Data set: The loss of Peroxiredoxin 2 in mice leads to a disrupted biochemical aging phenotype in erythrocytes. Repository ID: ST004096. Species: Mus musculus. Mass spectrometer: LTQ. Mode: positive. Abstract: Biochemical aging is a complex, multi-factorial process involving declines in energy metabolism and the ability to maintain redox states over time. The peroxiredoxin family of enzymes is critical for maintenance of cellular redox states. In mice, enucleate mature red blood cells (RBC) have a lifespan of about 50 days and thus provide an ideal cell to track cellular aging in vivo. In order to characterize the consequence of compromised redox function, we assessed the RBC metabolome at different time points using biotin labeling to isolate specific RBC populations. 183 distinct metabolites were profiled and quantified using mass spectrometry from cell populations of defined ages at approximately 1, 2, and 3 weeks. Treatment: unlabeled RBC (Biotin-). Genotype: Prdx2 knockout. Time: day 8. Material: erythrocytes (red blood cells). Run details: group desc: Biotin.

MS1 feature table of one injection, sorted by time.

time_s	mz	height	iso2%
349	672.2	3.5e4	-
349	734.4	3.0e4	-
349	704.4	2.3e4	-
349	191.2	2.1e4	-
349	611.7	1.9e4	-
349	241.2	1.8e4	-
349	543.3	1.7e4	-
349	894.0	1.6e4	-
350	856.2	3.9e4	-
350	802.5	3.4e4	-
350	832.4	2.9e4	-
350	538.2	2.6e4	-
350	714.2	2.2e4	-
350	465.5	2.2e4	-
350	896.4	1.8e4	-
350	668.1	1.7e4	-
350	546.1	1.3e4	-
350	835.9	4.8e4	-
350	268.2	3.7e4	-
350	390.4	3.7e4	-
350	900.5	3.1e4	-
350	774.5	2.7e4	-
350	595.9	2.7e4	-
350	717.3	2.5e4	-
350	668.6	2.4e4	-
350	233.2	2.4e4	-
350	295.2	2.4e4	-
350	635.6	2.3e4	-
350	346.3	2.3e4	-
350	642.5	2.3e4	-
350	690.3	2.3e4	-
350	847.7	2.2e4	-
350	689.2	2.2e4	-
350	745.5	2.2e4	-
350	899.5	2.2e4	-
350	312.3	1.6e4	-
350	907.2	1.5e4	-
350	266.2	1.3e4	-
350	263.2	1.2e4	-
350	369.4	6.9e4	-
350	196.0	5.7e4	-
350	605.8	3.6e4	-
350	176.1	2.6e4	-
350	216.2	2.5e4	-
350	596.9	2.0e4	-
350	282.2	1.5e4	-
351	897.7	6.8e4	-
351	194.7	6.4e4	-
351	829.3	4.8e4	-
351	903.6	3.2e4	-
351	672.0	3.1e4	-
351	437.5	2.8e4	-
351	607.9	2.8e4	-
351	148.3	2.5e4	-
351	357.4	2.5e4	-
351	192.1	2.3e4	-
351	598.5	2.2e4	-
351	770.7	2.0e4	-
351	143.2	2.0e4	-
351	886.2	2.0e4	-
351	162.0	1.3e4	-
351	292.2	1.3e4	-
351	658.6	1.3e4	-
351	374.0	7.3e4	-
351	129.1	5.9e4	-
351	604.6	4.2e4	-
351	889.5	2.8e4	-
351	227.1	2.6e4	-
351	127.2	2.3e4	-
351	274.2	2.3e4	-
351	679.3	2.1e4	-
351	550.6	1.9e4	-
351	153.1	1.9e4	-
351	226.1	1.8e4	-
351	464.2	1.7e4	-
351	518.5	1.6e4	-
351	137.1	1.6e4	-
351	350.2	1.2e4	-
351	134.1	1.2e4	-
352	830.5	8.9e4	-
352	831.5	7.9e4	-
352	284.3	7.7e4	-
352	807.4	6.3e4	-
352	623.9	5.8e4	-
352	208.2	4.5e4	-
352	409.3	4.3e4	-
352	373.3	4.1e4	-
352	606.3	3.7e4	-
352	376.2	3.7e4	-
352	849.0	3.3e4	-
352	645.3	3.3e4	-
352	646.3	2.8e4	-
352	170.2	2.4e4	-
352	131.2	2.3e4	-
352	380.3	1.9e4	-
352	237.2	1.8e4	-
352	221.1	1.8e4	-
352	560.4	1.8e4	-
352	739.6	1.8e4	-
352	236.1	1.8e4	-
